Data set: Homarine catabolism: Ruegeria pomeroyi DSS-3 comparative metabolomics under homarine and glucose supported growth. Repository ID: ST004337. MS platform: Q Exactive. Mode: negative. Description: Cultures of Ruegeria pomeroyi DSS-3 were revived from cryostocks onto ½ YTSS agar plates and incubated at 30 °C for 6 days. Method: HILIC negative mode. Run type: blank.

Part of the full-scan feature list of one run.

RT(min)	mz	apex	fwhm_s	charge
12.63	134.960	3.8e4	7	-
12.63	161.046	3.4e4	13	-
12.64	473.082	5.6e4	14	-
12.64	61.027	5.5e4	25	-
12.64	226.842	4.2e4	24	-
12.64	117.928	3.8e4	29	-
12.66	389.126	1.2e5	15	-
12.66	146.071	5.2e4	19	-
12.66	103.998	3.4e4	6	-
12.67	235.121	5.7e4	71	-
12.67	116.958	3.9e4	35	-
12.67	228.069	3.5e4	10	-
12.67	210.931	3.3e4	10	-
12.69	214.081	1.3e5	9	-
12.69	61.017	1.0e5	19	-
12.69	391.123	4.8e4	14	-
12.69	132.867	3.8e4	28	-
12.69	165.077	3.5e4	21	-
12.69	68.994	3.4e4	9	-
12.71	375.131	3.2e5	14	-
12.71	416.145	2.7e5	13	-
12.71	397.113	8.2e4	16	-
12.71	117.091	4.1e4	10	-
12.71	150.937	3.2e4	10	-
12.72	61.036	1.0e5	12	-
12.72	707.305	4.8e4	8	-
12.72	351.143	4.5e4	7	-
12.72	415.111	3.2e4	7	-
12.74	355.153	8.6e4	14	-
12.74	481.095	7.8e4	15	-
12.74	399.154	6.1e4	13	-
12.74	415.141	3.4e4	13	-
12.75	374.128	6.0e4	12	-
12.75	163.024	3.1e4	7	-
12.77	459.114	6.7e4	14	-
12.79	175.024	8.5e4	12	-
12.79	239.140	4.6e4	22	-
12.79	116.034	4.2e4	25	-
12.82	103.002	1.9e5	13	-
12.82	122.035	8.1e4	6	-
12.82	82.005	4.8e4	8	-
12.82	181.013	3.9e4	10	-
12.82	178.933	3.2e4	6	-
12.84	172.062	5.4e4	16	-
12.84	173.046	3.6e4	18	-
12.85	121.028	2.6e5	13	-
12.85	95.975	4.9e4	25	-
12.87	115.002	1.4e5	24	-
12.87	113.034	3.9e4	22	-
12.88	78.918	4.0e4	16	-
12.88	129.055	3.9e4	26	-
12.90	171.138	5.7e4	58	-
12.90	134.960	3.4e4	11	-
12.92	100.003	3.7e4	8	-
12.93	135.055	3.5e4	16	-
12.95	61.016	8.1e4	6	-
12.95	144.056	5.9e4	18	-
12.95	161.046	5.0e4	12	-
12.95	322.886	4.8e4	36	-
12.95	294.904	4.1e4	18	-
12.95	165.077	3.5e4	9	-
12.95	105.935	3.3e4	12	-
12.97	65.013	2.1e5	4	-
12.97	68.013	2.1e5	9	-
12.97	86.023	1.6e5	57	-
12.97	122.035	1.5e5	9	-
12.97	66.008	1.2e5	9	-
12.97	110.035	1.2e5	9	-
12.97	125.034	7.4e4	8	-
12.97	121.040	6.2e4	38	-
12.97	69.008	5.6e4	6	-
12.97	137.035	5.3e4	20	-
12.97	72.992	3.8e4	10	-
12.97	164.046	3.8e4	7	-
12.97	160.051	3.5e4	8	-
12.98	228.932	1.3e5	65	-
12.98	133.040	4.4e4	8	-
12.98	216.089	3.9e4	15	-
12.98	200.094	3.5e4	8	-
13.02	100.984	2.1e5	162	-
13.02	123.959	3.1e4	36	-
13.03	131.035	1.6e5	20	-
13.03	161.082	4.1e4	11	-
13.05	204.913	8.2e4	66	-
13.05	244.906	6.1e4	68	-
13.05	61.009	3.6e4	10	-
13.08	87.044	1.4e5	237	-
13.08	152.985	6.4e4	11	-
13.08	156.954	4.3e4	21	-
13.10	262.907	4.9e4	13	-
13.10	310.878	3.7e4	13	-
13.10	178.933	3.5e4	13	-
13.10	473.283	3.2e4	12	-
13.11	221.154	5.0e4	63	-
13.11	227.201	4.3e4	11	-
13.13	216.921	4.3e4	45	-
13.16	122.966	1.3e5	51	-
13.16	82.960	3.6e4	13	-
13.16	72.992	3.2e4	11	-
13.18	140.965	9.5e4	18	-
